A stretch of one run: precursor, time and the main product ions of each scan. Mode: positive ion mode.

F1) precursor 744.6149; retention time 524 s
184.0733 [2%]
208.2062 [4%]
265.2475 [2%]
444.4193 [3%]
472.4455 [3%]
503.4084 [6%]
515.4030 [4%]
543.4412 [6%]
603.5298 [100%]
726.6738 [24%]
727.6064 [2%]

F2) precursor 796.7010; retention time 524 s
311.2578 [3%]
313.2680 [3%]
505.4248 [15%]
507.4374 [12%]
549.4837 [92%]
761.6644 [7%]
779.6677 [10%]
796.6965 [100%]

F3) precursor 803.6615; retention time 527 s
88.1116 [1%]
184.0724 [4%]
311.2580 [1%]
413.2662 [15%]
517.4288 [1%]
518.4246 [2%]
519.4468 [1%]
520.4399 [3%]
532.4129 [1%]
544.4537 [1%]
545.4532 [6%]
546.4642 [12%]
547.4581 [1%]
547.4783 [2%]
548.4663 [4%]
560.4360 [1%]
662.6079 [1%]
785.6401 [1%]
785.6772 [2%]
786.6301 [3%]
801.0950 [1%]
803.6692 [100%]

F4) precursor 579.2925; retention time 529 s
301.1405 [100%]
579.2880 [18%]

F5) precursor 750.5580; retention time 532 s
59.0622 [5%]
88.1127 [8%]
550.4846 [2%]
551.4938 [4%]
679.6747 [4%]
697.6853 [47%]
715.6416 [2%]
715.6896 [14%]
733.7079 [19%]
750.5598 [100%]

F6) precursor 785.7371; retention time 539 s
184.0725 [10%]
283.2279 [4%]
337.2746 [8%]
338.2783 [5%]
465.3921 [13%]
466.3986 [14%]
487.3805 [5%]
488.3844 [7%]
490.3983 [4%]
514.3967 [5%]
519.4443 [6%]
520.4481 [11%]
541.4255 [11%]
542.4280 [29%]
543.4412 [44%]
544.4448 [100%]
546.4598 [10%]
568.4390 [6%]
643.6369 [4%]
644.6437 [45%]
768.6237 [20%]
785.7345 [32%]

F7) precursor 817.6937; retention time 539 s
100.1131 [4%]
101.1130 [2%]
184.0730 [21%]
185.0749 [2%]
251.2023 [4%]
311.2612 [2%]
521.4507 [3%]
535.4285 [4%]
546.4385 [2%]
547.4719 [6%]
548.4722 [3%]
549.4875 [38%]
561.4503 [100%]
563.4687 [60%]
577.5240 [2%]
589.4760 [8%]
591.4995 [6%]
600.4658 [2%]
759.5439 [2%]
759.5835 [5%]
781.7615 [3%]
782.6107 [2%]

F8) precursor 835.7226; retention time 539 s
450.3641 [1%]
466.3573 [2%]
535.4346 [3%]
536.4368 [6%]
545.4540 [4%]
546.4609 [8%]
547.4694 [12%]
548.4754 [21%]
549.4860 [5%]
550.4911 [11%]
561.4504 [10%]
562.4551 [22%]
563.4663 [20%]
564.4711 [40%]
575.5024 [2%]
576.5059 [7%]
590.4893 [2%]
591.5007 [2%]
592.5027 [5%]
800.6790 [6%]
818.6951 [33%]
835.7197 [100%]

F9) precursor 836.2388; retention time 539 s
355.0667 [5%]
523.4672 [5%]
536.4416 [5%]
545.4536 [10%]
546.4595 [7%]
547.4700 [24%]
548.4749 [15%]
549.4819 [32%]
550.4879 [7%]
561.4494 [6%]
562.4514 [14%]
563.4610 [31%]
564.4675 [30%]
565.4781 [17%]
575.5065 [9%]
576.5089 [6%]
577.5138 [5%]
591.4918 [5%]
801.6921 [12%]
818.6957 [14%]
819.6962 [19%]
836.2358 [100%]

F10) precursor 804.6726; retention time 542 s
88.1126 [5%]
519.4388 [10%]
521.4587 [2%]
533.4190 [4%]
545.4533 [4%]
547.4703 [100%]
549.4863 [4%]
787.6429 [5%]
804.6761 [85%]

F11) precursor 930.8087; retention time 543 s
59.0619 [6%]
88.1128 [7%]
293.2103 [9%]
577.5234 [5%]
603.5335 [36%]
629.4760 [3%]
631.4920 [100%]
872.7076 [2%]
895.7314 [10%]
913.7455 [12%]

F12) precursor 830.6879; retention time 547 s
88.1128 [7%]
311.2581 [3%]
519.4416 [3%]
541.4241 [1%]
545.4564 [3%]
547.4720 [35%]
559.4362 [5%]
571.4722 [1%]
573.4877 [31%]
574.4922 [2%]
575.5008 [13%]
689.6450 [2%]
795.6514 [2%]
812.7215 [1%]
813.6552 [9%]
830.6980 [100%]

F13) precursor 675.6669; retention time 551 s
360.3518 [34%]
640.6270 [100%]
658.6370 [3%]
675.6655 [11%]

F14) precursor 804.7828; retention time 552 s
515.4100 [2%]
533.4208 [3%]
547.4713 [100%]
549.4860 [10%]
751.7300 [19%]
769.6286 [10%]
769.7415 [4%]
787.6453 [4%]
787.7553 [8%]

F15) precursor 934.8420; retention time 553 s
88.1121 [7%]
279.2314 [3%]
339.2886 [12%]
493.3870 [6%]
495.3969 [3%]
533.4204 [7%]
535.4377 [4%]
575.4916 [3%]
587.4744 [3%]
597.5002 [4%]
601.5103 [3%]
603.5334 [34%]
605.5471 [25%]
615.4902 [17%]
617.5162 [29%]
633.4964 [3%]
635.5204 [100%]
661.5410 [4%]
881.7562 [8%]
899.7669 [74%]
917.7686 [16%]
917.8224 [3%]

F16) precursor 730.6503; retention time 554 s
135.1173 [4%]
149.1331 [3%]
177.1633 [3%]
184.0722 [79%]
203.1797 [3%]
217.1919 [2%]
299.2761 [2%]
577.5127 [2%]
589.5535 [46%]
695.5884 [2%]
695.6404 [2%]
713.6242 [15%]
728.2102 [2%]
730.6395 [100%]

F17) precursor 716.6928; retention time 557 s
59.0629 [8%]
575.4991 [100%]
601.5046 [3%]
699.5905 [9%]
716.6904 [65%]

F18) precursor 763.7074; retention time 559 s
191.1786 [4%]
209.1895 [5%]
237.2205 [4%]
283.2265 [9%]
284.2301 [5%]
311.2579 [14%]
312.2617 [10%]
465.3931 [3%]
466.3969 [7%]
491.4082 [42%]
492.4118 [55%]
494.4259 [3%]
519.4384 [74%]
520.4423 [100%]
521.4462 [3%]
522.4608 [6%]
545.4560 [5%]
546.4594 [14%]
547.4714 [22%]
548.4738 [46%]
746.6370 [12%]
761.2291 [4%]

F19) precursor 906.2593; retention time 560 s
147.0655 [1%]
207.0326 [1%]
221.0842 [3%]
266.9988 [1%]
281.0504 [4%]
295.1031 [1%]
341.0178 [5%]
355.0692 [12%]
400.9888 [1%]
415.0353 [1%]
429.0891 [18%]
489.0618 [1%]
503.1082 [2%]
547.4705 [1%]
577.1243 [1%]
651.1465 [1%]
870.7272 [1%]
889.2353 [1%]
906.2606 [100%]

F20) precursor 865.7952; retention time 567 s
520.4419 [6%]
543.4412 [4%]
544.4419 [9%]
545.4554 [20%]
546.4587 [33%]
548.4747 [5%]
549.4864 [19%]
550.4900 [34%]
552.5026 [5%]
565.4832 [7%]
566.4865 [12%]
568.4442 [6%]
577.5156 [10%]
578.5207 [20%]
591.4980 [48%]
592.5020 [100%]
593.5113 [14%]
594.5143 [31%]
621.4865 [5%]
622.4908 [14%]
624.5072 [4%]
848.7114 [35%]

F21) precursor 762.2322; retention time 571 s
184.0732 [42%]
185.0798 [4%]
209.1889 [3%]
283.2295 [3%]
311.2578 [7%]
313.2796 [3%]
465.4001 [2%]
489.3937 [11%]
491.4126 [21%]
493.4301 [3%]
517.4260 [4%]
519.4414 [100%]
521.4589 [37%]
545.4535 [4%]
547.4770 [7%]
549.4944 [11%]
577.5170 [9%]
727.6708 [5%]
745.6360 [4%]
760.2396 [2%]
762.2240 [2%]

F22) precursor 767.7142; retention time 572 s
238.2250 [2%]
466.3974 [3%]
467.3991 [6%]
468.4059 [3%]
492.4145 [2%]
493.4236 [20%]
494.4285 [62%]
495.4322 [100%]
496.4348 [76%]
520.4444 [9%]
521.4499 [20%]
522.4557 [31%]
523.4641 [32%]
524.4668 [27%]
547.4662 [6%]
548.4755 [28%]
549.4790 [58%]
550.4822 [62%]
578.5147 [2%]
750.6630 [8%]
765.2428 [2%]

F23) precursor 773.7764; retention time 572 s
184.0742 [3%]
237.2188 [2%]
311.2592 [4%]
445.4109 [3%]
517.4197 [3%]
519.4389 [100%]
547.4698 [60%]
573.4911 [5%]
719.7354 [3%]
737.7529 [25%]
755.6545 [12%]
755.7599 [19%]
756.7657 [4%]
773.7701 [24%]

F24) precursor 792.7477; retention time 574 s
209.1901 [3%]
237.2212 [5%]
238.2244 [5%]
311.2588 [3%]
312.2621 [6%]
313.2649 [2%]
492.4132 [5%]
493.4214 [8%]
494.4292 [11%]
495.4325 [11%]
519.4402 [58%]
520.4434 [100%]
521.4454 [100%]
547.4713 [42%]
548.4745 [89%]
549.4767 [92%]
573.4871 [3%]
574.4921 [12%]
575.4950 [19%]
757.6594 [3%]
775.6730 [25%]
790.1719 [4%]

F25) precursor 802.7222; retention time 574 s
311.2576 [5%]
337.2752 [4%]
503.4095 [16%]
505.4250 [33%]
517.4251 [4%]
519.4396 [3%]
531.4415 [34%]
545.4564 [9%]
547.4720 [16%]
559.4727 [10%]
561.4881 [22%]
573.4884 [100%]
575.5045 [4%]
601.5200 [53%]
767.6588 [2%]
785.6639 [10%]

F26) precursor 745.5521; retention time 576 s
184.0715 [7%]
266.2592 [3%]
603.5198 [3%]
603.5414 [9%]
604.5384 [100%]
745.5599 [83%]

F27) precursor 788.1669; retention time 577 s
184.0730 [94%]
311.2602 [12%]
415.3103 [7%]
433.3245 [9%]
451.3382 [9%]
489.4006 [9%]
491.4154 [7%]
515.4101 [9%]
517.4270 [55%]
519.4438 [7%]
521.4571 [11%]
545.4598 [47%]
547.4327 [5%]
547.4705 [100%]
549.4735 [12%]
549.4990 [17%]
603.5089 [9%]
603.5327 [35%]
734.7108 [10%]
751.7806 [13%]
752.7409 [14%]
769.7869 [7%]

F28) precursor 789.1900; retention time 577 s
184.0741 [45%]
311.2602 [4%]
313.2734 [7%]
434.3236 [6%]
491.4149 [7%]
517.4157 [16%]
517.4388 [14%]
518.4302 [8%]
519.4390 [44%]
521.4594 [6%]
545.4266 [8%]
545.4609 [14%]
546.4439 [5%]
546.4666 [9%]
547.4697 [100%]
548.4697 [43%]
549.4953 [9%]
576.4861 [6%]
604.5474 [10%]
752.7693 [7%]
772.6765 [8%]
773.6694 [9%]

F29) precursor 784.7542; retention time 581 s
184.0725 [16%]
208.2058 [18%]
234.2199 [2%]
236.2335 [1%]
364.3566 [2%]
500.4839 [1%]
502.4969 [7%]
507.4363 [1%]
528.5137 [3%]
530.5290 [15%]
542.4213 [1%]
558.4476 [1%]
766.7794 [1%]
784.7573 [100%]

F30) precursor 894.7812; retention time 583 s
285.2198 [7%]
286.2248 [7%]
311.2565 [8%]
312.2603 [7%]
548.4731 [8%]
549.4782 [10%]
572.4747 [15%]
573.4848 [53%]
574.4904 [99%]
575.4950 [100%]
577.5182 [26%]
579.5262 [8%]
595.4734 [8%]
596.4749 [24%]
597.4801 [30%]
603.5333 [8%]
620.5306 [12%]
621.5276 [23%]
622.4907 [34%]
623.4957 [45%]
859.7256 [9%]
877.7215 [73%]

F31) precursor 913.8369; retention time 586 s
88.1124 [100%]
89.1157 [11%]
575.5039 [8%]
576.5068 [11%]
601.5157 [13%]
602.5165 [25%]
603.5341 [8%]
604.5355 [11%]
772.7241 [4%]
878.7420 [3%]
896.7477 [18%]

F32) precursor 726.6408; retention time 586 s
157.1037 [2%]
393.3502 [100%]
409.3503 [22%]
641.6263 [3%]
691.6777 [7%]
708.7228 [3%]
709.5922 [2%]
709.6171 [7%]
726.6487 [91%]

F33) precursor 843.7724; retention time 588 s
521.4565 [64%]
522.4596 [99%]
543.4402 [21%]
544.4442 [47%]
545.4549 [15%]
546.4597 [34%]
547.4708 [22%]
548.4759 [41%]
549.4861 [10%]
550.4919 [16%]
570.4615 [15%]
571.4709 [36%]
572.4751 [79%]
574.4865 [13%]
575.5048 [20%]
576.5059 [45%]
598.4905 [25%]
599.5043 [18%]
600.5076 [45%]
601.5181 [37%]
602.5217 [100%]
826.6990 [75%]

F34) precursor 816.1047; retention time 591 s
184.0711 [13%]
313.2745 [13%]
517.4321 [60%]
519.4396 [57%]
543.4355 [59%]
545.4439 [46%]
545.4617 [38%]
547.4683 [40%]
549.4854 [40%]
573.4928 [100%]
575.5007 [92%]
575.5197 [13%]
577.5231 [28%]
744.7588 [23%]
762.7504 [75%]
779.7988 [23%]
781.6835 [15%]
781.7698 [30%]
797.8166 [17%]
798.7560 [20%]
799.6614 [25%]
799.7115 [19%]

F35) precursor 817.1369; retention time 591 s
184.0735 [6%]
311.2569 [7%]
517.4233 [16%]
519.4394 [36%]
521.4589 [9%]
543.4404 [15%]
545.4567 [51%]
546.4619 [18%]
547.4732 [84%]
548.4681 [7%]
549.4862 [23%]
573.4854 [55%]
574.4867 [19%]
575.5024 [100%]
576.5082 [23%]
577.5177 [15%]
763.7481 [9%]
781.7457 [8%]
799.7007 [8%]
799.7731 [13%]
800.6827 [9%]
801.7125 [7%]

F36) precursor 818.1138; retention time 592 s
219.2111 [2%]
237.2218 [6%]
311.2590 [6%]
339.2899 [2%]
519.4407 [40%]
521.4569 [17%]
545.4572 [10%]
547.4712 [100%]
549.0047 [3%]
549.4939 [3%]
573.4882 [13%]
575.5024 [55%]
601.5203 [4%]
783.6845 [2%]
801.6981 [19%]
816.1179 [4%]

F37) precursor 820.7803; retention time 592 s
237.2217 [5%]
238.2254 [4%]
311.2590 [4%]
312.2625 [4%]
519.4413 [12%]
520.4445 [32%]
521.4485 [32%]
522.4601 [11%]
523.4635 [11%]
546.4606 [7%]
547.4708 [58%]
548.4743 [100%]
549.4766 [98%]
551.4966 [2%]
574.4921 [6%]
575.5009 [23%]
576.5065 [48%]
577.5090 [55%]
603.5264 [3%]
785.6908 [3%]
803.7045 [22%]
818.1185 [4%]

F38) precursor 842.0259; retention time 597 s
285.2445 [14%]
287.2336 [14%]
313.2834 [27%]
519.4619 [14%]
521.4601 [67%]
523.4785 [35%]
543.4421 [28%]
549.4874 [70%]
568.5011 [22%]
569.4446 [66%]
571.4740 [100%]
571.4990 [19%]
576.5019 [29%]
597.4919 [25%]
599.4915 [74%]
602.5257 [20%]
700.7133 [38%]
805.8271 [46%]
824.7770 [70%]
825.6690 [29%]
825.7012 [61%]
827.6899 [12%]

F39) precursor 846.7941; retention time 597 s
545.4562 [13%]
546.4602 [36%]
547.4666 [54%]
548.4744 [61%]
549.4797 [70%]
550.4911 [22%]
551.4948 [22%]
571.4723 [7%]
572.4760 [24%]
573.4847 [68%]
574.4899 [93%]
575.4933 [100%]
576.5060 [15%]
577.5109 [20%]
601.5184 [17%]
602.5226 [48%]
603.5260 [61%]
604.5396 [8%]
605.5408 [10%]
811.7103 [12%]
829.7211 [61%]
844.0488 [6%]

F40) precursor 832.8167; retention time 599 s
237.2201 [5%]
251.2358 [2%]
311.2571 [5%]
533.4545 [40%]
535.4703 [34%]
545.4542 [4%]
547.4697 [76%]
549.4874 [4%]
550.5544 [5%]
559.4698 [8%]
561.4849 [100%]
563.5021 [2%]
573.4863 [34%]
575.5013 [39%]
587.5011 [2%]
589.5178 [16%]
601.5190 [8%]
603.5345 [2%]
797.6990 [3%]
814.8000 [3%]
815.7123 [20%]
830.0804 [3%]

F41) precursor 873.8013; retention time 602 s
71.0613 [3%]
288.2402 [4%]
549.4878 [7%]
550.4903 [21%]
551.4922 [39%]
552.4956 [21%]
572.4803 [4%]
573.4825 [36%]
574.4890 [62%]
575.4990 [40%]
576.5070 [73%]
577.5117 [11%]
578.5204 [9%]
598.4949 [6%]
599.4954 [19%]
600.5024 [25%]
601.5150 [35%]
602.5193 [54%]
603.5367 [6%]
604.5364 [10%]
838.7377 [4%]
856.7434 [100%]

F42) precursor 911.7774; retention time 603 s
59.0621 [3%]
549.4952 [1%]
826.6983 [19%]
829.7057 [1%]
851.7139 [3%]
851.7333 [1%]
853.7407 [2%]
894.7615 [1%]
911.7791 [100%]

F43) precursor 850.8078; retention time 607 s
547.4720 [3%]
548.4747 [16%]
549.4797 [39%]
550.4827 [52%]
551.4869 [37%]
552.4974 [15%]
553.4970 [9%]
574.4915 [5%]
575.4973 [18%]
576.5037 [46%]
577.5093 [82%]
578.5129 [100%]
579.5161 [66%]
605.5380 [3%]
606.5461 [3%]
607.5472 [2%]
833.7416 [16%]
848.0475 [2%]

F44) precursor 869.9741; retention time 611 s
201.1681 [5%]
267.2128 [11%]
269.2320 [15%]
285.2211 [7%]
287.2310 [6%]
311.2577 [8%]
547.4807 [22%]
548.4762 [36%]
549.4818 [100%]
550.4930 [18%]
551.4986 [36%]
571.4763 [13%]
573.5103 [7%]
574.4843 [12%]
575.5097 [12%]
597.4869 [52%]
598.4839 [16%]
599.4850 [7%]
599.5086 [27%]
852.7139 [23%]
852.7640 [11%]
853.7337 [22%]

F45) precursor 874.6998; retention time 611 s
263.2368 [5%]
264.2411 [5%]
265.2509 [4%]
339.2884 [4%]
573.4875 [49%]
574.4907 [94%]
575.4952 [100%]
576.5052 [89%]
577.5088 [86%]
578.5214 [13%]
579.5247 [13%]
599.5039 [9%]
600.5079 [32%]
601.5151 [63%]
602.5220 [93%]
603.5250 [95%]
604.5388 [6%]
605.5400 [7%]
839.7424 [13%]
856.7456 [5%]
857.7508 [80%]
871.9871 [8%]

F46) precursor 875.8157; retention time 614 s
263.2337 [3%]
265.2515 [3%]
339.2895 [2%]
573.4845 [13%]
574.4913 [33%]
575.4990 [71%]
576.5045 [100%]
577.5134 [56%]
578.5190 [75%]
579.5240 [13%]
580.5285 [9%]
600.5053 [6%]
601.5159 [34%]
602.5210 [63%]
603.5292 [42%]
604.5328 [55%]
605.5432 [4%]
606.5517 [5%]
840.7458 [6%]
858.7609 [65%]
872.9821 [3%]

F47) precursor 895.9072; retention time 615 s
88.1122 [100%]
89.1156 [27%]
549.4835 [5%]
550.4914 [10%]
551.4966 [9%]
574.4954 [7%]
575.5021 [13%]
576.5058 [14%]
577.5078 [8%]
595.4788 [5%]
597.4901 [7%]
623.5011 [8%]
624.4836 [5%]
624.5117 [4%]
827.7058 [15%]
878.7271 [12%]
892.9816 [4%]

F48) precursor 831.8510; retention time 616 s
313.2776 [4%]
501.4590 [2%]
523.4731 [2%]
547.4741 [5%]
549.4858 [92%]
551.5044 [6%]
575.5037 [92%]
577.5201 [100%]
603.5503 [2%]
777.8278 [3%]
795.8368 [14%]
813.7371 [7%]
813.8463 [19%]
814.8375 [3%]
831.8606 [18%]

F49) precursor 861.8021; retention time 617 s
547.4733 [3%]
548.4734 [6%]
561.4863 [45%]
562.4918 [84%]
563.5035 [13%]
564.5059 [28%]
573.4860 [6%]
574.4904 [13%]
575.5031 [50%]
576.5074 [100%]
578.5238 [3%]
587.5034 [9%]
588.5068 [20%]
589.5186 [41%]
590.5231 [91%]
601.5228 [3%]
602.5204 [8%]
603.5347 [9%]
604.5370 [20%]
826.7357 [3%]
844.7481 [17%]
859.0304 [2%]

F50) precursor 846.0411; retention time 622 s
184.0743 [4%]
311.2499 [2%]
546.4521 [2%]
547.4705 [52%]
548.4758 [16%]
549.4865 [12%]
550.4870 [3%]
573.4865 [31%]
574.4920 [33%]
575.5036 [100%]
576.4941 [3%]
577.5226 [3%]
591.5222 [2%]
602.5206 [6%]
603.5321 [4%]
758.5781 [2%]
809.8033 [3%]
828.7009 [2%]
828.7347 [4%]
829.7014 [2%]
829.7281 [4%]

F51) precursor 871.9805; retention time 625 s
184.0732 [13%]
359.3670 [16%]
549.4844 [22%]
550.4929 [36%]
551.5045 [21%]
572.4628 [12%]
573.4903 [100%]
574.4926 [34%]
575.5056 [97%]
576.5138 [15%]
577.5244 [11%]
589.5187 [12%]
598.5008 [13%]
599.5062 [41%]
600.5125 [47%]
601.5167 [83%]
784.5953 [14%]
854.7291 [24%]
854.7699 [11%]
855.7156 [14%]
855.7463 [14%]
868.9711 [13%]

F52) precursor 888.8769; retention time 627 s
265.2523 [3%]
339.2894 [3%]
573.4882 [8%]
575.5038 [29%]
589.5179 [100%]
591.5332 [45%]
601.5184 [50%]
603.5342 [58%]
617.5508 [35%]
853.7630 [2%]
871.7766 [18%]
885.9612 [3%]

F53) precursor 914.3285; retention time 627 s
591.5411 [1%]
592.5422 [2%]
593.5449 [1%]
601.5277 [1%]
608.8621 [3%]
609.8672 [28%]
610.8752 [33%]
611.8815 [25%]
612.8853 [13%]
613.8917 [5%]
614.8934 [1%]
615.5314 [1%]
617.5587 [1%]
897.7897 [1%]
905.7601 [1%]
914.3311 [100%]

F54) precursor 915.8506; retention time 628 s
59.0629 [31%]
600.5064 [3%]
601.5212 [4%]
602.5197 [7%]
610.8707 [25%]
611.8790 [100%]
612.8877 [78%]
613.8885 [33%]
614.8938 [3%]
615.5362 [5%]
616.5391 [11%]
617.5552 [5%]
618.5542 [10%]
898.7943 [9%]
912.8893 [2%]

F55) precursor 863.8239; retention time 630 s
548.4752 [7%]
549.4874 [5%]
550.4875 [9%]
561.4850 [9%]
562.4908 [18%]
563.5032 [56%]
564.5063 [100%]
565.5190 [7%]
566.5205 [13%]
575.5032 [28%]
576.5066 [56%]
577.5186 [46%]
578.5219 [85%]
589.5191 [43%]
590.5223 [86%]
591.5342 [31%]
592.5375 [66%]
603.5321 [6%]
604.5383 [16%]
606.5536 [7%]
620.5663 [5%]
846.7619 [11%]

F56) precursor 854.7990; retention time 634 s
550.4944 [2%]
551.4939 [4%]
552.4990 [7%]
553.5077 [10%]
554.5134 [8%]
555.5126 [5%]
577.5168 [1%]
578.5212 [7%]
579.5237 [21%]
580.5253 [29%]
581.5289 [23%]
582.5452 [3%]
583.5447 [2%]
837.7769 [1%]
854.7981 [100%]

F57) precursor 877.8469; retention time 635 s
265.2519 [6%]
266.2555 [3%]
339.2888 [3%]
547.4716 [8%]
548.4746 [13%]
575.5008 [42%]
576.5042 [54%]
577.5148 [79%]
578.5183 [100%]
579.5313 [9%]
580.5314 [14%]
603.5315 [56%]
604.5352 [76%]
605.5483 [40%]
606.5494 [56%]
842.7649 [2%]
860.7775 [23%]
875.0070 [7%]

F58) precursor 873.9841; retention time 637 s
184.0730 [3%]
263.2337 [2%]
573.4889 [36%]
574.4922 [72%]
575.4993 [100%]
576.5070 [63%]
577.5173 [11%]
578.5270 [3%]
591.5333 [7%]
599.5038 [3%]
600.5073 [8%]
601.5198 [39%]
602.5223 [77%]
603.5338 [32%]
838.7424 [4%]
856.7482 [24%]
857.7667 [3%]
870.9777 [3%]

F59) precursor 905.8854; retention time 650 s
265.2524 [5%]
266.2556 [2%]
547.4721 [16%]
548.4753 [23%]
575.5018 [45%]
576.5052 [57%]
577.5171 [2%]
578.5212 [4%]
603.5327 [53%]
604.5366 [72%]
605.5478 [73%]
606.5511 [100%]
607.5683 [18%]
608.5663 [31%]
631.5655 [15%]
632.5690 [31%]
633.5805 [43%]
634.5830 [64%]
662.6158 [4%]
888.8102 [19%]
902.9506 [7%]

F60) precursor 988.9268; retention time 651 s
88.1126 [1%]
102.0910 [1%]
102.1280 [18%]
970.9257 [1%]
988.9260 [100%]

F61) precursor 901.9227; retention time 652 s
601.5179 [56%]
602.5233 [100%]
603.5363 [31%]
604.5368 [47%]
884.7831 [17%]

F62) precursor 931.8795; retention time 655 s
547.4711 [6%]
548.4733 [8%]
573.4864 [20%]
574.4913 [29%]
575.5048 [7%]
576.5060 [11%]
601.5179 [46%]
602.5220 [81%]
603.5318 [8%]
604.5381 [15%]
630.5519 [6%]
631.5645 [48%]
632.5688 [100%]
633.5816 [44%]
634.5845 [90%]
636.5974 [9%]
658.5829 [8%]
659.5958 [19%]
660.5992 [49%]
688.6291 [13%]
896.8175 [4%]
914.8266 [28%]

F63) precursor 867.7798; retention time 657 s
579.5361 [13%]
580.5405 [26%]
865.0229 [1%]
867.7885 [100%]

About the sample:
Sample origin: Aedes albopictus
Sample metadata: method: QTOF positive mode; treatment: short day photoperiod (8h light:16h dark), diapause; material: eggs; time: 11 days post-oviposition
Title: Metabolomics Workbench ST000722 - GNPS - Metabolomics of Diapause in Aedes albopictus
